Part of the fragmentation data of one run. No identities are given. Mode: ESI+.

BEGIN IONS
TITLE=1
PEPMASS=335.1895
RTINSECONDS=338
179.005 27
188.980 26
191.032 32
195.130 67
216.976 24
221.092 25
256.081 25
261.102 32
264.277 43
271.127 28
272.117 30
292.950 25
299.074 30
310.926 30
317.184 48
320.183 41
331.215 26
335.193 100
END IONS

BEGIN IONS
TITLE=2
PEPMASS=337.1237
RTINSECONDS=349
112.122 42
118.970 63
140.067 43
145.026 30
178.966 30
180.095 43
193.037 33
246.902 32
253.046 32
267.859 32
276.888 38
285.113 100
287.135 40
317.156 35
320.308 42
331.224 32
334.182 50
335.217 42
END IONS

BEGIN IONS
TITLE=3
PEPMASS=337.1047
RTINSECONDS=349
140.051 6
147.091 5
185.152 7
188.093 4
202.111 6
222.114 4
223.103 5
244.927 5
250.951 5
252.095 6
268.922 7
290.914 5
295.089 10
301.126 9
301.287 5
321.213 5
335.165 6
337.106 100
END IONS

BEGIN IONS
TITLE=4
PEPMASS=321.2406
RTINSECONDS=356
83.084 8
166.032 3
175.145 4
180.183 3
194.049 3
203.137 6
215.046 3
225.047 3
243.091 4
252.880 6
254.010 5
257.149 4
273.160 3
280.108 5
290.005 3
296.036 6
319.238 5
321.239 100
END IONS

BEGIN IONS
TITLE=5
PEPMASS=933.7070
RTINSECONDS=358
261.103 8
319.196 4
337.206 39
338.210 9
355.217 74
356.219 18
373.224 9
635.456 100
636.458 33
637.463 9
END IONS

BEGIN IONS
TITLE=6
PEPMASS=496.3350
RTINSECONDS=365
104.106 17
125.000 7
184.073 73
185.076 7
311.256 5
313.274 6
465.244 3
478.337 4
496.341 100
END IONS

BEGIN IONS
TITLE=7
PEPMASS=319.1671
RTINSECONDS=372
99.119 72
165.086 75
171.120 78
177.012 64
190.131 64
213.119 89
233.166 69
234.957 61
241.009 81
256.099 83
258.039 75
272.929 81
276.954 89
277.156 72
280.997 83
296.007 61
314.077 64
317.133 100
END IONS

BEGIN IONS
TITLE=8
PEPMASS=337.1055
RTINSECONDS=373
81.071 11
158.925 6
177.093 7
184.072 11
207.097 5
258.248 8
259.100 7
286.158 9
300.171 8
306.020 9
316.205 8
328.012 5
331.231 9
335.200 8
337.102 100
END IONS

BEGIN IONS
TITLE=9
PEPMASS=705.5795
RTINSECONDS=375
144.108 13
182.956 11
183.804 12
184.073 100
293.936 9
361.179 13
364.287 82
365.258 15
365.286 16
375.969 10
452.281 10
530.993 10
534.984 13
563.511 22
565.519 11
636.037 9
644.050 14
703.586 36
END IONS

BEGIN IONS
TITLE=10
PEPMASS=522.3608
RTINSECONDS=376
104.108 43
125.001 15
155.015 10
184.074 100
241.232 11
241.249 12
339.291 14
341.307 34
342.330 10
441.317 11
460.256 13
473.294 10
491.125 12
496.198 11
506.222 10
506.280 9
519.334 13
519.746 10
END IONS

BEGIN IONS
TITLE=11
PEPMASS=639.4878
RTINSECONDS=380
321.212 14
322.212 4
339.221 100
340.224 20
357.171 5
357.232 85
358.237 14
375.242 34
376.245 13
639.487 72
END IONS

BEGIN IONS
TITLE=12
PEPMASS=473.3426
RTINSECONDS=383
100.121 8
155.087 7
204.154 8
215.160 6
259.111 7
274.913 6
276.277 8
284.184 6
377.253 6
401.819 7
403.069 8
424.713 6
439.729 6
441.108 6
454.240 7
471.323 11
471.348 10
473.345 100
END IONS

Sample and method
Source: Homo sapiens
Mass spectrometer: impact
Sample: method: C18 reverse phase, ESI positive, Maxis Impact HD; extract: ethanol-water (9:1); time: day 0; clinical group: healthy; material: feces
Dataset: Malawi Legume Study
Keywords: Stool, metabolomics
Repository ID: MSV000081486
